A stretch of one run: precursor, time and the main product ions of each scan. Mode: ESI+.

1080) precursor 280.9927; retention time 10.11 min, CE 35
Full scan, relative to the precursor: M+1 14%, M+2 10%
m/z;RA
153.1860;2
235.0819;5
237.0734;4
239.9207;100
249.1409;7
253.0475;3
262.9499;3
265.1066;89

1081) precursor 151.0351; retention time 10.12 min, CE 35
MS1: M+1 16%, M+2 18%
m/z;RA
127.8743;100
139.1644;3

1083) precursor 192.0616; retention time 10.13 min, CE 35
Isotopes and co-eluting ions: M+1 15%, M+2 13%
m/z;RA
150.9950;48
156.0703;31
159.9851;7
163.9233;35
171.0652;100
173.9295;7
179.9637;73
183.1155;8
184.9800;10
188.9732;15

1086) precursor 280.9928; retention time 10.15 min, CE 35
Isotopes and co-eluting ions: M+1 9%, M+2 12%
m/z;RA
235.1731;4
239.8853;100
249.1848;3
257.1920;6
262.9952;6
265.0901;54

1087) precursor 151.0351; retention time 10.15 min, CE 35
m/z;RA
109.8682;100
127.8160;5

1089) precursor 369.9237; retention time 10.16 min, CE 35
m/z;RA
177.1559;7
255.2557;30
256.0615;7
256.7763;6
289.3073;7
296.0931;18
323.2074;14
324.1422;13
325.7904;41
326.9678;32
328.3597;18
329.0129;100
336.0184;8
339.9618;8
341.8788;39
353.7569;6
358.0717;17
361.3390;13

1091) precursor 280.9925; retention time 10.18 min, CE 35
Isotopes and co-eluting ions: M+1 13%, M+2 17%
m/z;RA
235.0714;3
239.2703;9
239.9564;100
249.0751;3
263.0438;5
265.0745;60

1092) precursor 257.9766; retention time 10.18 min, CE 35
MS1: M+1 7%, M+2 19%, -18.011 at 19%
m/z;RA
198.9577;60
201.1027;2
211.2431;3
212.1164;15
213.9413;5
215.9369;10
216.9175;100
234.7927;19
239.1705;8
240.0293;27
244.0420;3
245.0960;5
248.7477;4

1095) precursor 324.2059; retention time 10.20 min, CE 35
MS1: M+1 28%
m/z;RA
212.0820;3
268.1275;100

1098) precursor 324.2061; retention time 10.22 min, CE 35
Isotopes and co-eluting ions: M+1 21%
m/z;RA
212.1402;3
268.1326;100

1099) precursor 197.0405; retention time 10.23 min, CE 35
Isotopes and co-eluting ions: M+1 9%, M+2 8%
m/z;RA
84.9062;12
95.0226;7
98.1343;6
104.9605;85
118.9106;25
135.1464;13
141.1347;20
151.0015;44
155.8672;100
160.9822;7
165.1795;7
169.0698;11
176.1953;55
179.1738;94

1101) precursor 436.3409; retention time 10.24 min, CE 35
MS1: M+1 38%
m/z;RA
149.0409;2
260.3279;3
317.8070;3
323.2420;2
348.8217;2
364.9619;2
386.9635;3
390.2806;20
391.1621;100
395.1493;2
413.7376;3
418.0213;8

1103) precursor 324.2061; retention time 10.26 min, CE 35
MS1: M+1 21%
m/z;RA
212.1393;3
268.1679;100

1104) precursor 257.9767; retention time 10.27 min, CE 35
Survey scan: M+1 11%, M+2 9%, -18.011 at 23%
m/z;RA
130.9571;3
155.1229;3
167.0686;4
187.0449;5
198.9089;44
211.1251;17
211.9935;18
213.2319;6
213.9715;4
216.9038;100
229.2318;3
230.0771;4
234.7809;21
237.1059;14
239.2930;23
240.0069;54
253.1965;8
254.3176;5

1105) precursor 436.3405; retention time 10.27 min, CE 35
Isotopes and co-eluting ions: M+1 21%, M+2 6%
m/z;RA
214.9290;2
279.1717;5
334.3580;2
377.1028;3
381.8938;4
390.4153;10
391.1246;100
393.9366;3
417.8492;4
429.3971;2

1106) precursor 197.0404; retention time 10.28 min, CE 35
m/z;RA
104.9597;100
110.0733;6
119.0404;34
135.0802;11
136.9265;14
138.9602;7
140.9907;26
151.1221;53
152.0555;9
152.9055;16
154.0477;12
154.8874;11
155.9905;66
175.1906;17
179.0065;63

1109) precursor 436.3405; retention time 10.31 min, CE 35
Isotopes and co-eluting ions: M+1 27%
m/z;RA
149.0497;6
387.7906;3
391.1350;100
394.9253;3
409.2439;3
418.3962;6

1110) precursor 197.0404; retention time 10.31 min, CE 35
m/z;RA
99.8882;6
104.8821;82
108.9279;7
118.9049;65
134.9353;22
141.0223;15
151.1385;10
155.9235;100
161.1772;18
167.2158;6
176.2148;35
179.0781;89

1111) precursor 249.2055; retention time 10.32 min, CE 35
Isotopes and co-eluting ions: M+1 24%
m/z;RA
114.9161;29
117.0931;7
173.0002;100
193.1798;3
203.0547;12
205.0544;5
206.0692;2
208.1277;6
210.9512;2
220.9864;6
231.0453;35
236.9085;6

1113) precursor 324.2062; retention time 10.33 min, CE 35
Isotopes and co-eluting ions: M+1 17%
m/z;RA
212.1689;3
268.1269;100
269.1525;49
306.9984;4

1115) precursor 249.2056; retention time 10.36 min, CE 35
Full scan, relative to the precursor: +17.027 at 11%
m/z;RA
101.0114;12
114.9084;28
117.0624;13
136.1772;3
136.9646;3
159.0560;2
173.0038;100
174.9295;9
176.9964;2
187.0607;2
190.9610;3
202.8730;8
205.0099;9
208.0340;9
208.8865;4
221.1073;2
231.0658;40
237.1806;4

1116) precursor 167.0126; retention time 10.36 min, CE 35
m/z;RA
125.8303;100
146.4424;2
149.0082;5

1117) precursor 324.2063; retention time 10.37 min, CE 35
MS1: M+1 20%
m/z;RA
212.1127;4
268.1599;100
269.2076;49
283.9771;2
307.1499;4

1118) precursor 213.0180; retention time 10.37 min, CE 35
m/z;RA
68.9981;5
110.0351;3
134.9166;4
151.0735;4
166.8953;43
168.9834;10
170.9296;3
171.9179;8
185.1927;8
191.9864;30
192.8572;4
195.0105;100
196.1559;3
198.0111;4
200.9800;28
201.9279;18
204.1677;14
210.0246;3

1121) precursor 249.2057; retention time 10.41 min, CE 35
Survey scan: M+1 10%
m/z;RA
101.0105;5
114.8505;43
116.8505;7
155.0413;2
159.0414;3
172.9504;100
174.9904;9
188.9504;3
193.0702;4
203.1120;8
204.9022;10
207.9564;10
225.8900;4
228.2000;4
228.9671;2
231.0128;29
237.9796;3
239.9749;7

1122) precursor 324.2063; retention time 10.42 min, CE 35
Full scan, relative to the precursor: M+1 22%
m/z;RA
212.1389;5
213.1740;2
268.1740;100
269.2324;43
307.0795;2

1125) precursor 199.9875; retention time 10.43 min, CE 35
m/z;RA
81.0052;2
96.9792;3
97.8566;2
100.0494;2
121.9635;4
156.1010;4
158.9433;100
180.9100;3
182.1716;10

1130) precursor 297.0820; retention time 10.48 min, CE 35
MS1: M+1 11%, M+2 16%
m/z;RA
239.1891;6
251.1346;5
255.8662;49
279.1668;13
281.1328;100

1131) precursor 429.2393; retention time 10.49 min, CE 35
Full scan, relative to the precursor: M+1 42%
m/z;RA
195.0923;30
227.1788;27
253.2724;24
283.2509;20
302.2956;22
314.9846;32
341.2445;19
355.2776;38
356.9813;25
366.3147;20
371.4209;21
377.2161;20
383.0207;42
395.7101;24
401.4122;23
406.3552;32
411.4012;100
417.4830;29

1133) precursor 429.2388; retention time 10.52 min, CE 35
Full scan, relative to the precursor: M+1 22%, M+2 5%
m/z;RA
143.1385;21
179.1650;14
234.9169;19
253.2838;17
271.0998;18
289.2770;31
296.8823;16
304.9687;20
309.3418;14
315.0694;18
316.2133;15
341.0967;23
356.9987;14
383.1438;79
392.9609;17
401.1311;16
411.1581;100
420.0621;16

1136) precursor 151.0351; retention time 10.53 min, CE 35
m/z;RA
88.9504;30
106.9297;4
123.0892;6
127.8858;100
132.9915;18

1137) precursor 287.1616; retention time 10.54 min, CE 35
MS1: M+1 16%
m/z;RA
135.1807;20
145.9527;11
156.9255;11
168.9567;27
212.1776;14
213.0986;13
214.0610;15
215.2406;18
225.0660;70
226.9866;47
241.2297;67
242.9249;27
246.0009;100
258.0969;16
258.7202;22
260.3187;11
269.1919;99
275.8299;15

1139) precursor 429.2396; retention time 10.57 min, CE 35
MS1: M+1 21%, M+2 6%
m/z;RA
149.0065;13
247.3064;13
267.2712;12
275.3009;14
276.8793;12
285.1484;13
290.8473;21
292.8771;100
329.8361;14
344.9892;75
350.9018;11
357.3241;12
371.1389;16
383.2310;68
383.9157;15
401.2776;30
410.4117;26
411.4904;43

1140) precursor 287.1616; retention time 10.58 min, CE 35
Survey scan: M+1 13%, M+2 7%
m/z;RA
123.0062;16
148.9410;16
170.1649;27
177.0685;12
186.9507;20
213.1889;14
216.9495;10
225.1695;22
227.0923;13
229.0756;24
231.1403;28
237.1993;13
241.0427;39
243.0649;57
246.0170;100
251.2571;12
269.1587;86
270.0735;13

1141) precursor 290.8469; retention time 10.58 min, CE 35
m/z;RA
122.8972;2
206.8124;100

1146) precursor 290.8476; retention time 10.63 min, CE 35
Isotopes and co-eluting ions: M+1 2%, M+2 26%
m/z;RA
122.9003;2
206.8016;100

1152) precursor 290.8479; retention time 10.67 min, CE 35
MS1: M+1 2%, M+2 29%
m/z;RA
122.9057;3
206.8138;100

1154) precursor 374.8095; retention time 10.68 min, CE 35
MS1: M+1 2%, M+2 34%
m/z;RA
223.0399;4
290.8481;100

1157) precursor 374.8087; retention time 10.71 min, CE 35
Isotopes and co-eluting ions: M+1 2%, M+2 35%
m/z;RA
223.0169;8
290.7603;100

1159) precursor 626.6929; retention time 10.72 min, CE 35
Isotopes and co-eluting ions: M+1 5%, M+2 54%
m/z;RA
458.6686;15
542.5325;100

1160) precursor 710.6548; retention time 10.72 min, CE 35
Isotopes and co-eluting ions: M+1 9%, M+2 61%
m/z;RA
290.8546;6
542.5051;100
625.9134;8
626.5985;21

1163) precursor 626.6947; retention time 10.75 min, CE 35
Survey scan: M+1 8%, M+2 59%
m/z;RA
458.6533;14
542.5389;100

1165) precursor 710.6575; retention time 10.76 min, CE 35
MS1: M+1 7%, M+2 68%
m/z;RA
290.8662;3
542.5399;100
626.3812;27

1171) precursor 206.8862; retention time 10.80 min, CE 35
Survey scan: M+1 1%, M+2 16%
m/z;RA
122.7916;100

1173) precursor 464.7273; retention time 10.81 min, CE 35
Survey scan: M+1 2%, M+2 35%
m/z;RA
380.8091;100

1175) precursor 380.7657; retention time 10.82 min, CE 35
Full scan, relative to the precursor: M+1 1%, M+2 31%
m/z;RA
296.8070;100

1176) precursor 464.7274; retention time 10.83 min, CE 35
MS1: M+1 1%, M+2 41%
m/z;RA
380.7014;100

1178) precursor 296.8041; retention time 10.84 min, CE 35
m/z;RA
212.8047;100

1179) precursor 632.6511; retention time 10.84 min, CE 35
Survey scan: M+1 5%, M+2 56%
m/z;RA
380.8210;7
464.6639;30
548.4904;100

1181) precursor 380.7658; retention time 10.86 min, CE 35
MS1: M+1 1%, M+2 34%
m/z;RA
296.7902;100

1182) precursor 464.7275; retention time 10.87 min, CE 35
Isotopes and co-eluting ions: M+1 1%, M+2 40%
m/z;RA
380.7856;100

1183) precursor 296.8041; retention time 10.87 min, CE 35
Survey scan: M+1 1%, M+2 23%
m/z;RA
212.7733;100

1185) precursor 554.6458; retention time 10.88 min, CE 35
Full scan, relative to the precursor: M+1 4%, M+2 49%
m/z;RA
470.6806;100
512.7604;3

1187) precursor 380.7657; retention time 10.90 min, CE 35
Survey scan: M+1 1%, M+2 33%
m/z;RA
296.7759;100

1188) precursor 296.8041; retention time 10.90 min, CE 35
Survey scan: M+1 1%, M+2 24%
m/z;RA
212.8009;100

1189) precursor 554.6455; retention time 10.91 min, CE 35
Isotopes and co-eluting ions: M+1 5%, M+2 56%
m/z;RA
470.7082;100
512.7302;3

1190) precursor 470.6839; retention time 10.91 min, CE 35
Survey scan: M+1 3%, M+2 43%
m/z;RA
386.7709;100

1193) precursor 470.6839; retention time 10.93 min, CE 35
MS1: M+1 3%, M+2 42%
m/z;RA
386.8125;100

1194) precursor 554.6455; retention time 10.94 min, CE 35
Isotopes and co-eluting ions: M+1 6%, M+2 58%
m/z;RA
470.6862;100
512.6609;4

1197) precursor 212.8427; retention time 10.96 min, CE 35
m/z;RA
126.9652;50
142.0461;93
157.0724;69
185.1815;100

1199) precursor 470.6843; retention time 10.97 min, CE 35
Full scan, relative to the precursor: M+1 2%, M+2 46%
m/z;RA
386.7979;100

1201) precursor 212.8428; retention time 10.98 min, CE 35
m/z;RA
212.7677;100

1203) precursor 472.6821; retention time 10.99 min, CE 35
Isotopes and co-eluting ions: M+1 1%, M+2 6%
m/z;RA
386.8240;17
388.7704;100

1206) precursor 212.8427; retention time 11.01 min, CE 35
m/z;RA
126.8677;100
195.3558;18

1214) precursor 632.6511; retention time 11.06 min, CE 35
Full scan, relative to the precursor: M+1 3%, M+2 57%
m/z;RA
380.8317;7
464.6335;29
548.5411;100

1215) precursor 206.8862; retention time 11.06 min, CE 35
m/z;RA
122.7677;100

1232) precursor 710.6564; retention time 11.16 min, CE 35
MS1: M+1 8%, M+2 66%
m/z;RA
290.8258;2
374.6557;2
458.5485;20
542.5319;100
544.6570;3
604.6473;11
623.9545;4
625.8720;43
626.6794;27
650.6979;5
664.4024;4

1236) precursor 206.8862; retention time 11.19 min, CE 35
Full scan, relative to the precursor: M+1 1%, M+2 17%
m/z;RA
122.7856;100

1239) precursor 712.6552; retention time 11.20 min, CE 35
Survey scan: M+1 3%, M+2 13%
m/z;RA
458.2203;4
458.8314;15
460.0943;10
460.7238;10
542.5554;54
543.5471;43
544.6779;100
582.7288;4
605.6105;6
606.5550;15
625.9750;10
626.6644;13
627.6358;38
628.6071;89
647.7052;7
652.6910;7
665.4490;4
666.6013;20

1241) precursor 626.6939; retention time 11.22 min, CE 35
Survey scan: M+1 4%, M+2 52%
m/z;RA
520.6319;5
542.4973;100

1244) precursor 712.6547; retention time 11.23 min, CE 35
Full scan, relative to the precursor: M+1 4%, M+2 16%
m/z;RA
292.8410;3
458.8343;11
460.6685;15
542.5451;26
543.6449;32
544.6323;100
548.3300;2
582.8762;5
606.4622;8
625.9282;8
626.8790;10
627.7002;38
628.6705;76
666.0566;5
666.7569;15
689.5303;3
693.9342;3

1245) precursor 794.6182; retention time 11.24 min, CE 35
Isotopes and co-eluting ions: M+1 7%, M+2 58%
m/z;RA
290.8722;4
457.8834;2
458.6500;18
542.0871;15
542.6951;83
626.5244;56
664.6755;3
708.8828;4
710.3398;100
748.5471;19

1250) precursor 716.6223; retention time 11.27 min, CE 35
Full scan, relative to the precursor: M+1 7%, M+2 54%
m/z;RA
464.7090;2
547.7261;2
548.6777;6
586.6356;11
632.5320;63
669.9534;7
670.5949;100
692.7465;4
698.6607;4

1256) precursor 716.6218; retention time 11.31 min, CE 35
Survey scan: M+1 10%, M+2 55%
m/z;RA
548.7209;5
586.5905;6
632.5462;43
670.4743;100
674.2937;3
692.7361;3
698.6874;5

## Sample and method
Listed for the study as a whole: Petroselinum crispum, blank sample
Mass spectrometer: LTQ-FT (Thermo Fisher Scientific)
Sample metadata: treatment: cultivation shelf grown; organism: Petroselinum crispum; cultivar: Paramount
Study: LC-MS analysis of parsley
Accession: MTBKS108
